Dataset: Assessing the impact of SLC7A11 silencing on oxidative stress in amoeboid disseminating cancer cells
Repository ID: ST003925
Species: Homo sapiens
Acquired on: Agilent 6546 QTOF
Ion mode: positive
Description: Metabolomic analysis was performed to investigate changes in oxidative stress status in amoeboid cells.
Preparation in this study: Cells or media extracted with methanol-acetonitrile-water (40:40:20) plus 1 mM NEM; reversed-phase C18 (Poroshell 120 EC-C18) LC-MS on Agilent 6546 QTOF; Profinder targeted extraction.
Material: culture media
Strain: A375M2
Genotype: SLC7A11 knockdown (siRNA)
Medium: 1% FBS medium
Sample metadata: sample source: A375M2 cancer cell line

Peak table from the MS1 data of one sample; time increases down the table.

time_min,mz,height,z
7.41,261.093,1.0e4,-
7.41,338.109,9.3e3,-
7.41,147.077,6.8e3,-
7.43,265.090,3.7e4,1
7.43,262.114,2.4e4,-
7.43,391.114,1.8e4,-
7.43,367.123,1.5e4,-
7.43,681.254,1.4e4,1
7.43,246.933,1.3e4,-
7.43,398.200,1.1e4,-
7.43,266.131,9.0e3,-
7.43,431.106,8.2e3,-
7.43,337.146,7.8e3,-
7.43,152.069,7.7e3,-
7.43,222.068,7.7e3,-
7.43,658.239,6.8e3,-
7.43,251.099,6.3e3,-
7.43,109.942,6.2e3,-
7.44,183.111,2.8e4,-
7.44,253.116,2.7e4,1
7.44,404.167,2.5e4,1
7.44,169.096,2.5e4,-
7.44,102.925,2.2e4,-
7.44,176.970,1.8e4,-
7.44,198.939,1.2e4,-
7.44,133.063,7.2e3,-
7.44,302.890,7.0e3,-
7.44,313.137,6.5e3,-
7.44,126.935,6.2e3,-
7.46,158.959,3.4e4,-
7.46,826.214,2.6e4,1
7.46,402.621,2.5e4,2
7.46,390.879,2.4e4,-
7.46,236.898,2.2e4,-
7.46,122.095,2.0e4,-
7.46,426.149,1.7e4,1
7.46,116.940,1.6e4,-
7.46,218.938,1.5e4,-
7.46,421.594,1.4e4,-
7.46,428.826,1.3e4,-
7.46,610.209,1.2e4,-
7.46,298.868,1.2e4,-
7.46,180.929,1.2e4,-
7.46,308.582,9.6e3,-
7.46,376.891,7.3e3,-
7.46,803.232,6.9e3,-
7.48,177.101,4.4e4,-
7.48,167.091,2.3e4,-
7.48,198.072,2.3e4,-
7.48,115.053,1.8e4,-
7.48,842.181,1.1e4,-
7.48,293.042,8.5e3,-
7.48,1018.143,8.0e3,-
7.48,550.145,7.7e3,-
7.48,117.930,7.0e3,-
7.49,277.077,3.9e4,-
7.49,144.047,3.6e4,-
7.49,360.124,2.6e4,-
7.49,113.028,2.5e4,-
7.49,343.091,1.7e4,-
7.49,200.928,8.1e3,-
7.49,520.026,7.1e3,-
7.49,569.159,6.6e3,-
7.51,132.080,3.9e4,-
7.51,143.072,2.5e4,-
7.51,486.239,2.5e4,-
7.51,235.073,1.6e4,-
7.51,184.050,1.4e4,-
7.51,117.056,1.4e4,-
7.51,229.153,1.3e4,-
7.51,142.064,1.1e4,-
7.51,788.172,1.1e4,-
7.51,980.095,1.1e4,-
7.51,358.195,9.8e3,-
7.51,144.064,9.2e3,-
7.51,131.071,9.1e3,-
7.51,132.101,8.6e3,-
7.51,1134.079,7.6e3,-
7.51,215.138,6.5e3,-
7.51,190.015,6.2e3,-
7.53,279.088,1.9e4,-
7.53,112.075,1.5e4,-
7.53,218.079,1.5e4,-
7.53,225.121,1.5e4,-
7.53,243.132,1.2e4,-
7.53,920.171,9.9e3,-
7.53,172.041,8.0e3,-
7.53,112.021,7.3e3,-
7.54,434.124,3.9e4,1
7.54,160.021,3.0e4,-
7.54,289.087,2.7e4,-
7.54,260.088,2.7e4,1
7.54,247.127,2.6e4,-
7.54,214.032,2.1e4,-
7.54,160.041,2.0e4,-
7.54,262.040,1.9e4,-
7.54,556.131,1.8e4,-
7.54,289.070,1.7e4,-
7.54,1525.356,1.3e4,1
7.54,261.073,1.2e4,-
